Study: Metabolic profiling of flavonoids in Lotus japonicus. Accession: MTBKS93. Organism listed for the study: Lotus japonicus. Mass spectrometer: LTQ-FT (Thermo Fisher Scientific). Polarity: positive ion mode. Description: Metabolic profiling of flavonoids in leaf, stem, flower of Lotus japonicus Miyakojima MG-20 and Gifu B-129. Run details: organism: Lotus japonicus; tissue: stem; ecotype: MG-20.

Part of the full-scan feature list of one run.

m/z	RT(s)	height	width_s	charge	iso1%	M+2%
609.2635	1745	1.9e5	5	-	-	-
207.1589	1745	1.3e5	5	-	-	-
779.1839	1747	1.8e5	3	-	-	-
1123.6396	1751	6.0e5	6	-	-	-
1123.7245	1755	3.8e5	3	-	-	-
609.2712	1758	1.3e5	4	-	-	-
609.2652	1773	1.9e5	3	1	38	-
365.1553	1773	1.0e5	9	-	-	-
307.0941	1775	1.4e5	3	-	-	-
886.2605	1776	1.8e5	8	1	41	11
1082.9381	1777	1.8e5	10	2	97	-
908.2235	1777	1.3e5	2	-	-	-
1299.5250	1777	1.1e5	8	-	-	-
908.2425	1777	1.8e5	10	1	45	-
929.0857	1778	1.2e5	3	-	-	-
928.5214	1779	1.1e5	10	-	-	-
1082.7730	1780	1.5e5	12	-	-	-
1083.2735	1780	9.4e4	11	-	-	-
928.3786	1781	1.3e5	10	1	12	-
1123.6432	1782	4.3e5	3	-	-	-
928.2356	1782	1.1e5	11	-	-	-
1082.6063	1782	9.8e4	10	2	145	-
1083.0757	1782	3.7e5	5	-	-	-
609.2472	1783	2.2e5	3	-	-	-
235.1813	1783	1.6e5	3	-	-	-
1124.7290	1788	3.1e5	5	-	-	-
1125.6472	1795	1.4e5	4	-	-	-
307.0901	1797	1.2e5	3	-	-	-
609.2690	1809	1.5e5	3	-	-	-
1123.7297	1821	6.0e5	3	-	-	-
1124.7444	1824	2.2e5	4	-	-	-
609.2702	1828	1.8e5	3	-	-	-
235.1785	1830	1.9e5	3	-	-	-
271.1871	1833	1.8e5	3	-	-	-
609.2695	1833	1.4e5	3	-	-	-
1125.6397	1834	9.2e4	2	-	-	-
224.1872	1837	1.9e5	3	-	-	-
609.2630	1837	1.6e5	2	-	-	-
376.0389	1844	1.5e5	3	-	-	-
810.3895	1844	9.5e4	3	-	-	-
